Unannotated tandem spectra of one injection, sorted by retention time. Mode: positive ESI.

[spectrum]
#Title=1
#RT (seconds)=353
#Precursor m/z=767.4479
120.0779;13.0|155.0809;8.5|183.1479;11.6|195.1096;8.5|199.1061;8.8|200.1403;7.6|209.0912;7.1|211.1428;11.6
217.1320;11.6|227.1038;24.5|228.1322;16.3|229.1154;7.0|229.1544;23.4|244.1262;7.7|245.1131;100.0|246.1186;9.6
310.2122;12.8|342.1814;25.2|344.1821;25.7|355.1608;7.6|409.2847;11.4|427.2641;7.8|455.2600;19.2|472.2918;9.3
555.3312;10.6|583.3231;47.2|584.3229;18.3|710.4175;15.7

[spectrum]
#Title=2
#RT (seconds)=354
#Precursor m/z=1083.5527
229.1517;3.6|245.1153;5.5|252.1364;3.2|312.1528;3.6|337.2237;4.9|338.2206;2.8|342.1775;2.9|344.1802;10.0
365.2184;13.5|455.2656;2.9|475.2188;4.5|577.2925;2.8|583.3243;5.4|609.3420;10.3|610.3408;3.5|638.3517;2.7
676.3651;4.6|691.3575;3.9|719.3430;8.3|821.4213;2.8|827.4392;3.1|839.4266;8.5|840.4358;3.3|1055.5571;6.3
1056.5588;7.2|1065.5468;2.8|1081.6168;3.9|1083.5535;100.0

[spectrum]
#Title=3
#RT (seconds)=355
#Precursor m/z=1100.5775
227.1003;8.3|230.1100;4.0|245.1165;5.0|337.2241;6.0|344.1818;27.9|345.1853;4.7|365.2187;10.1|577.3090;3.1
583.3235;5.4|594.3281;5.8|609.3363;10.6|719.3351;8.5|827.4284;3.6|839.4358;5.1|840.4231;3.0|926.4963;7.8
927.5052;3.1|1055.5490;4.6|1056.5543;5.1|1065.5511;3.5|1083.5515;100.0|1084.5546;60.8|1085.5557;23.6|1086.5668;6.5

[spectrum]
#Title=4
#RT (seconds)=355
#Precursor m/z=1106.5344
199.1061;9.2|226.1597;5.7|227.1022;25.7|229.1534;6.5|244.1292;7.8|245.1152;15.9|247.1299;7.0|342.1819;15.8
344.1822;100.0|345.1833;22.7|383.2292;5.1|427.2787;5.1|440.2470;5.4|455.2641;6.9|472.2389;12.3|537.3018;8.3
555.3223;6.0|583.3276;30.6|584.3209;8.7|638.3466;9.8|827.4351;6.0|926.4959;37.7|927.5026;16.0|928.4916;6.1
1032.6138;7.1|1033.6152;6.3|1085.5593;5.9|1106.5341;84.6

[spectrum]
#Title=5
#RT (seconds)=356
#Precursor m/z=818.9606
120.0796;15.1|183.1507;14.0|197.1295;13.3|199.1063;30.5|217.1336;12.8|227.1013;63.2|229.1202;10.3|229.1531;52.7
245.1219;21.9|263.1396;9.0|310.2130;19.5|311.2104;10.1|326.1684;11.5|342.1799;18.8|344.1812;100.0|345.1851;25.2
360.1871;14.1|401.2176;12.6|409.2781;10.3|454.2273;12.2|455.2666;16.2|472.2863;8.9|583.3221;34.5|584.3157;11.8
611.3588;13.1|682.4204;17.6|710.4285;28.8|711.4274;12.9

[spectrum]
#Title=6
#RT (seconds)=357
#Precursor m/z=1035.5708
197.1299;11.4|199.1044;11.1|229.1538;31.3|230.1079;9.7|245.1117;100.0|246.1147;26.1|296.1992;11.1|342.1776;12.4
344.1820;25.6|355.1642;7.8|409.2416;15.4|440.2596;8.7|455.2653;15.9|472.2844;13.9|473.2885;8.1|519.2861;9.8
537.3040;12.2|583.3229;83.0|584.3310;15.8|638.3425;23.4|827.4316;36.1|828.4286;15.9|848.4520;9.1|926.4954;18.4
927.4971;11.6|933.5389;14.0|1032.6023;25.9|1033.5964;13.4

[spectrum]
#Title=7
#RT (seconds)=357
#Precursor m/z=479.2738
110.0659;8.9|116.0669;7.5|120.0781;17.9|140.1435;68.9|141.1513;5.8|155.0772;10.7|199.0779;6.2|201.1418;7.0
204.1389;58.1|206.1427;7.3|217.1309;46.2|218.1323;6.5|229.1554;76.2|230.1638;8.5|233.1477;5.5|245.1252;22.0
261.1127;6.2|301.1846;6.5|303.1308;6.5|303.2071;100.0|304.2111;27.5|309.1707;6.0|331.2049;56.3|332.1964;11.3
383.2240;5.5|399.2019;22.1|400.1992;5.9|428.2593;11.7

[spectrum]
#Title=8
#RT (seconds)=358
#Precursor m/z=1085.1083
211.1427;13.5|227.0983;14.2|229.1179;9.4|229.1525;9.6|245.1219;7.7|337.2194;15.3|342.1804;7.9|344.1803;65.9
345.1839;7.8|365.2177;23.4|383.2265;7.9|455.2695;7.6|472.2387;8.2|577.2985;8.1|583.3167;34.3|609.3367;18.4
610.3463;10.9|627.3613;8.5|638.3456;17.2|676.3587;8.0|719.3343;18.0|839.4247;14.4|926.4864;18.4|927.4893;14.7
1032.6089;13.1|1055.5570;12.8|1056.5564;7.4|1083.5496;100.0

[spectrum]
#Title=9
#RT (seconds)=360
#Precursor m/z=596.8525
120.0779;38.0|140.1418;43.1|183.1120;17.5|195.1097;18.3|199.1069;68.9|217.1327;24.8|227.1012;91.0|228.1033;12.6
229.1156;48.3|229.1505;17.6|239.2127;71.0|245.1268;45.5|246.1292;15.9|267.2067;46.0|314.1882;17.9|326.1690;18.7
342.1802;95.3|343.1860;18.2|344.1793;89.7|345.1804;26.9|358.2114;23.9|427.2724;33.2|455.2638;100.0|456.2665;29.9
472.2908;36.2|555.3302;19.8|583.3217;86.4|584.3221;34.7

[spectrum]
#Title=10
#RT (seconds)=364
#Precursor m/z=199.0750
114.9124;3.9|115.0274;3.8|115.0519;100.0|116.0256;3.1|116.0547;16.5|123.0813;3.4|129.0591;3.2|135.1198;3.4
141.0083;3.5|143.0475;64.9|144.0531;6.3|152.0685;3.3|154.0768;6.1|155.0757;5.0|171.0450;57.2|172.0530;10.5
181.0538;4.9

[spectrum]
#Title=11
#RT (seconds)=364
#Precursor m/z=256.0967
115.0566;6.9|121.9370;3.2|139.0521;3.1|141.0663;4.1|143.0468;8.8|154.0621;7.1|171.0442;52.2|172.0451;6.3
181.0658;7.4|182.0595;100.0|183.0634;36.3|184.0774;10.4|199.0737;12.3|210.0843;3.0|212.2357;20.4|228.0654;10.6
256.0969;3.4

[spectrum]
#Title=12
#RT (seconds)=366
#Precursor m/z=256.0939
111.0791;4.2|115.0550;6.5|127.0420;4.9|141.0507;4.3|142.0674;5.4|143.0410;8.1|143.0854;6.5|146.1344;5.6
153.0581;12.8|154.0681;8.2|155.0606;6.8|156.0685;4.4|157.0640;10.0|169.0570;5.4|171.0440;100.0|171.0897;4.1
172.0472;15.6|181.0587;14.8|182.0601;68.4|183.0542;9.4|183.0709;10.0|184.0769;5.2|192.1402;4.2|196.0698;4.5
199.0764;39.0|212.2383;23.9|228.0682;13.2|229.0982;4.1

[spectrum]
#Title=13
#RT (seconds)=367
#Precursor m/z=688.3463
116.0686;17.7|171.0438;3.5|183.1493;77.4|184.1519;7.6|199.0763;19.6|211.1429;53.2|212.1509;8.7|229.1559;10.2
250.0578;8.6|268.0729;32.7|269.0746;3.8|279.0893;3.2|326.2065;19.3|327.2120;3.3|335.1505;100.0|336.1537;23.1
337.1585;3.1|363.1449;61.0|364.1487;17.4|437.1924;9.1|460.2001;18.7|461.2070;6.7|573.2832;3.1

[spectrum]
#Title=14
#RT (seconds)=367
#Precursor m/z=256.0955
95.0896;3.1|115.0474;10.6|129.0716;4.9|141.0572;3.5|143.0273;6.3|143.0538;7.2|152.1467;4.4|154.0627;7.1
155.0656;6.3|171.0437;83.0|171.0802;4.7|172.0497;10.8|181.0548;16.5|182.0592;100.0|183.0665;34.3|183.0963;5.9
184.0799;5.5|185.0747;3.3|199.0701;35.1|200.0719;10.0|201.0807;3.2|212.2196;4.1|212.2390;11.1|213.2294;3.9
227.0560;8.1|227.1333;3.1|228.0613;4.5|229.0684;7.6

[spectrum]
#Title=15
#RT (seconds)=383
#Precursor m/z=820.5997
87.0417;5.1|89.0269;4.1|89.0563;18.8|117.0937;5.4|124.0756;5.4|131.0669;9.9|133.0857;100.0|134.0906;3.9
152.1871;4.2|175.0941;5.2|177.1118;76.8|178.1152;11.7|221.1357;23.1|222.1376;7.0|265.1653;7.2|282.0571;4.0
301.1265;4.1|353.2157;9.9|357.0430;4.3|400.9850;4.6|503.3126;6.1|539.2948;4.6|591.3550;6.2|635.3883;44.6
636.3923;15.1|637.4022;6.1|659.8539;4.8|820.5989;47.9

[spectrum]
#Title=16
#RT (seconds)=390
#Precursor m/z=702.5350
89.0569;13.0|133.0851;17.6|149.0426;7.7|177.1112;16.6|223.0633;40.8|225.0445;13.8|265.1630;8.3|266.9968;9.3
281.0524;22.5|282.0488;7.6|285.0077;22.8|297.0860;7.9|299.0628;37.8|300.0652;8.9|341.0195;14.4|342.0190;9.6
343.0127;9.8|355.0693;100.0|356.0729;38.3|357.0680;15.9|359.0281;22.6|360.0334;10.2|371.1014;24.0|372.1011;11.0
373.1037;11.1|429.0860;18.5|431.0878;9.9|503.3005;11.7

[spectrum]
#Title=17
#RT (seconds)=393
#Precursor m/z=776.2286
149.0434;5.6|221.0890;6.4|223.0628;31.9|224.0670;11.2|225.0398;7.0|227.0372;4.5|239.0917;4.5|267.0002;12.1
281.0483;24.9|283.0470;4.8|285.0073;18.6|297.0846;4.9|299.0622;38.2|300.0620;14.6|301.0581;5.3|341.0149;21.7
355.0700;100.0|356.0716;30.9|357.0692;17.1|359.0276;23.9|360.0277;9.5|371.0976;28.7|372.1046;14.4|373.0914;5.3
415.0363;7.0|429.0903;21.0|430.0908;4.5|445.1190;9.9

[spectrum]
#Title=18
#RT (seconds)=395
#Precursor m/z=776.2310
167.0548;7.8|223.0633;41.5|224.0643;5.6|225.0436;12.1|239.0934;3.7|266.9986;8.4|281.0498;25.9|282.0543;7.4
285.0086;18.3|286.0054;5.3|297.0841;10.0|299.0601;37.4|300.0615;14.3|341.0157;19.3|342.0185;6.7|355.0690;100.0
356.0705;28.1|357.0727;15.6|359.0267;26.9|360.0337;6.1|361.0326;6.3|371.1017;31.5|372.1092;11.4|373.0889;9.4
415.0356;5.2|429.0865;19.9|430.0956;6.8|445.1149;7.2

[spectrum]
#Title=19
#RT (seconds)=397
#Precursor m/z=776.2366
167.0559;12.1|207.0357;9.7|223.0646;28.7|224.0643;5.9|225.0508;13.2|267.0038;7.3|281.0513;25.7|282.0482;6.0
285.0140;9.8|297.0834;11.6|299.0608;47.1|300.0588;10.3|341.0233;16.7|342.0300;8.3|343.0263;5.9|355.0694;100.0
356.0705;27.7|357.0772;6.0|359.0271;38.9|360.0309;15.6|371.1055;27.8|372.0999;22.9|373.0897;9.5|415.0367;12.0
429.0895;29.3|445.1187;13.0|506.1296;5.9|624.8378;7.9

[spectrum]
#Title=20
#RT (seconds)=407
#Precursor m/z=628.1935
147.0645;4.0|149.0438;5.5|167.0551;5.4|207.0326;9.1|223.0634;52.6|224.0634;6.2|225.0432;19.1|226.0439;4.5
266.9989;20.2|267.9997;6.5|281.0500;20.3|282.0519;5.2|285.0104;26.6|286.0107;7.9|287.0057;4.0|297.0819;4.7
299.0614;34.9|300.0637;8.6|341.0178;17.8|342.0156;4.1|355.0697;100.0|356.0690;27.1|357.0693;17.9|359.0271;16.6
360.0299;5.3|371.1031;17.1|372.1004;7.2|429.0887;9.7

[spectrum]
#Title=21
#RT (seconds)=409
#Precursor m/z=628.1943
149.0472;6.6|167.0538;9.9|207.0341;9.0|223.0644;66.8|224.0671;8.7|225.0434;37.5|226.0415;7.1|267.0009;26.2
267.9991;6.5|281.0518;20.8|282.0490;7.4|285.0092;33.2|286.0124;8.4|297.0875;5.4|299.0610;38.3|300.0622;14.8
301.0602;5.2|303.0197;5.9|341.0193;12.6|355.0699;100.0|356.0679;25.2|357.0674;18.1|359.0281;16.8|360.0326;7.8
361.0276;5.0|371.1030;12.8|373.0840;5.7|429.0858;6.1

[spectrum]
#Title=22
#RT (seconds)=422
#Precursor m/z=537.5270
81.0717;4.0|120.9917;3.6|122.0821;3.0|149.0401;3.8|158.0523;3.2|164.0284;3.2|176.0645;8.0|184.8898;4.7
203.0632;3.4|226.1602;3.0|242.8579;6.1|242.9359;4.1|254.2391;4.9|276.0451;3.9|281.2959;17.5|282.2787;100.0
283.2804;18.9|284.2834;10.1|299.3054;18.3|300.3120;3.9|362.7528;3.0

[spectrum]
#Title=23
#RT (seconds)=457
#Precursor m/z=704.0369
228.1387;5.5|248.7738;5.5|250.0481;6.4|303.9781;6.5|309.1303;5.8|328.1183;7.1|402.8221;6.6|431.8785;5.4
453.2567;6.2|497.8988;6.6|518.9453;5.6|523.1423;5.1|569.6595;5.6|586.0807;6.2|602.0311;10.6|604.7653;5.2
625.3779;5.4|638.3624;5.8|644.0112;100.0|645.0178;14.0|646.0605;5.2

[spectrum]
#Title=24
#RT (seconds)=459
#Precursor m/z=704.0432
222.7886;5.8|235.0685;6.0|363.0843;6.0|406.7845;5.9|515.9633;6.0|521.8517;7.4|545.8844;6.0|644.0167;100.0
645.0075;21.5

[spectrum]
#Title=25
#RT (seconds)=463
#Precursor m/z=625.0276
477.9940;4.5|540.0073;10.4|558.0216;3.4|622.0330;100.0|623.0377;29.8

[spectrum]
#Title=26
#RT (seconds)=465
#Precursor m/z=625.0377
477.9897;4.8|540.0045;12.3|558.0164;4.2|622.0286;100.0|623.0319;29.5

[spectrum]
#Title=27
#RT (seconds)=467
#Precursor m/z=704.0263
110.0528;5.0|262.9242;5.0|274.8597;6.0|281.9211;6.2|298.9903;5.3|308.9529;5.5|397.8359;4.7|414.5042;4.9
454.9390;5.5|465.1546;7.3|491.8079;5.4|583.0191;5.4|602.0148;9.4|617.9962;4.8|619.9726;6.7|622.0638;4.7
644.0059;100.0|644.9965;17.7|648.4540;4.8|685.5151;6.5

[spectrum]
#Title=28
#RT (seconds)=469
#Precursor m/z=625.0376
477.9919;4.7|540.0121;10.4|558.0206;3.3|622.0314;100.0|623.0380;32.3

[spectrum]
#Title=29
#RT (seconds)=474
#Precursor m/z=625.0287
393.9708;3.0|477.9877;5.0|540.0049;12.6|558.0170;4.5|622.0271;100.0|623.0309;28.0

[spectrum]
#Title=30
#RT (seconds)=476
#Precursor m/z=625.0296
477.9907;4.2|540.0065;11.5|558.0175;4.2|622.0306;100.0|623.0345;29.7

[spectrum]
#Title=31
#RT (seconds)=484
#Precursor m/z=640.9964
103.0122;31.5|129.1055;25.0|283.9889;26.9|405.0043;29.9|566.2851;25.9|583.0208;24.4|602.0239;100.0|619.9685;23.8

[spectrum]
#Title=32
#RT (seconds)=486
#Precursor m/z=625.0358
393.9716;3.1|475.9936;3.6|477.9910;5.2|540.0067;12.6|558.0184;3.6|622.0317;100.0|623.0349;29.9

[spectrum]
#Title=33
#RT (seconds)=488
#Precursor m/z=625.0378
477.9885;4.6|540.0059;11.8|558.0157;4.5|622.0280;100.0|623.0311;29.3

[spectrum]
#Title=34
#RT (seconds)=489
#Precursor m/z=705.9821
410.1630;6.0|429.2112;5.0|463.0207;5.1|498.9771;4.7|547.2630;5.4|561.7497;6.0|582.0089;4.7|602.0333;15.2
622.0203;13.5|622.1102;5.0|644.0068;100.0|645.0080;19.4|646.0145;13.6|681.2140;5.0|685.9711;8.0|705.9758;33.6

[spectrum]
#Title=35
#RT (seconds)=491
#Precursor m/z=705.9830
584.5596;4.3|588.7870;4.2|602.0101;8.3|622.0311;13.7|644.0063;100.0|645.0209;32.8|657.9931;4.2|685.9926;4.4
690.0322;4.2|705.9858;28.5

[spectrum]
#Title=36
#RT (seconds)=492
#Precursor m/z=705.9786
84.9743;5.3|86.0967;5.0|358.8317;4.5|377.0599;4.5|457.0157;5.3|500.0111;4.7|511.8449;5.1|525.8610;4.9
563.7160;5.6|572.0528;4.9|590.8939;4.7|602.0272;13.7|603.0205;5.0|622.0398;11.1|633.6743;5.0|643.8480;4.6
644.0152;100.0|644.1198;4.7|645.0025;25.6|705.9866;19.4

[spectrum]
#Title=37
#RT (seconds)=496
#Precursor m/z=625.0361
477.9888;5.1|540.0065;11.8|558.0177;4.1|622.0284;100.0|623.0327;28.1

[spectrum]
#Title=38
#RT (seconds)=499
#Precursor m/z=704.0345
258.9402;4.2|393.0792;4.2|499.7936;4.2|529.1332;4.1|549.2287;7.0|602.0237;7.2|644.0118;100.0|645.0212;17.1
646.0370;6.3|685.9734;8.8

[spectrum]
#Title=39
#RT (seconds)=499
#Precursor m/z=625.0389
475.9943;3.3|477.9908;4.9|540.0077;13.5|541.0082;3.1|558.0187;4.7|622.0295;100.0|623.0327;31.2

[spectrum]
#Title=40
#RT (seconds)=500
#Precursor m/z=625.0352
477.9895;5.7|540.0076;13.0|558.0194;3.9|622.0317;100.0|623.0349;30.1

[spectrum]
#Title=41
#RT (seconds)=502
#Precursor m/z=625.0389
393.9709;3.4|475.9941;3.3|477.9931;4.8|540.0084;12.0|541.0140;3.8|558.0179;4.3|622.0323;100.0|623.0355;28.8

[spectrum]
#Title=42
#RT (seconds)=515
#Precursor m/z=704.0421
84.0661;5.9|132.9878;7.3|282.9237;5.5|322.0394;7.5|480.8802;6.2|482.7763;7.5|494.9570;5.3|547.7476;5.2
602.0162;20.2|602.0634;6.5|644.0143;100.0|645.0076;20.0

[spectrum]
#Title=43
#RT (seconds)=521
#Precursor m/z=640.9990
169.8515;19.1|271.1561;28.3|314.9485;22.3|348.0518;20.6|407.7722;22.6|470.8981;28.8|478.0107;22.6|510.8997;21.8
540.0024;21.3|548.7437;20.3|602.0279;100.0|617.9788;19.4

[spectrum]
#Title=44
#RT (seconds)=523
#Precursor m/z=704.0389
80.9458;6.4|380.9330;7.0|506.7777;5.5|538.8231;5.7|602.0280;22.8|644.0082;100.0|645.0088;17.0|685.9809;7.2

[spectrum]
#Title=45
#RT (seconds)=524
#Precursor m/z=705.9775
84.0799;4.6|229.1560;3.8|241.0766;5.5|407.7653;3.9|507.7811;3.7|529.4070;4.4|555.9537;3.8|582.0983;4.9
602.0113;7.6|602.0352;8.2|641.1701;5.3|644.0126;100.0|645.0180;15.1

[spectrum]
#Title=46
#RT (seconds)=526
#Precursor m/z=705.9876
84.9594;6.9|303.9071;6.0|486.8312;5.2|510.8236;7.2|516.8647;5.7|519.7891;6.2|571.8859;6.9|602.0255;16.6
603.0299;7.3|622.0236;16.8|644.0134;100.0|645.0231;33.7|659.9608;5.2|705.9867;28.8

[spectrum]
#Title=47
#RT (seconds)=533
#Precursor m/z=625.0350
477.9938;4.4|540.0081;12.0|558.0170;4.1|622.0297;100.0|623.0341;30.3

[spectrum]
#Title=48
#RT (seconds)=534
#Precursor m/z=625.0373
393.9701;4.3|413.9787;3.2|475.9939;3.6|477.9891;6.4|540.0059;14.8|541.0071;3.3|558.0131;4.8|622.0303;100.0
623.0328;30.4

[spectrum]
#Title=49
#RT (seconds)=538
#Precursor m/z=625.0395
475.9966;3.2|477.9893;5.5|540.0106;12.9|558.0228;3.8|622.0319;100.0|623.0353;31.1

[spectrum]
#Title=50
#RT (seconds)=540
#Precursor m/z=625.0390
455.9887;3.1|475.9926;3.0|477.9896;4.6|540.0070;13.2|558.0165;4.7|622.0282;100.0|623.0315;30.1

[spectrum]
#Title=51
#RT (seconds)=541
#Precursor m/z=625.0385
393.9688;3.5|455.9867;3.0|475.9935;3.4|477.9875;4.8|540.0034;13.3|558.0138;4.3|622.0256;100.0|623.0294;29.0

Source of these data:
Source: Staphylococcus aureus
Mass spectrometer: impact
Medium: CA-MHB
Time: 4.50 h
Strain: D592
Method: positive polarity, MS2
Title: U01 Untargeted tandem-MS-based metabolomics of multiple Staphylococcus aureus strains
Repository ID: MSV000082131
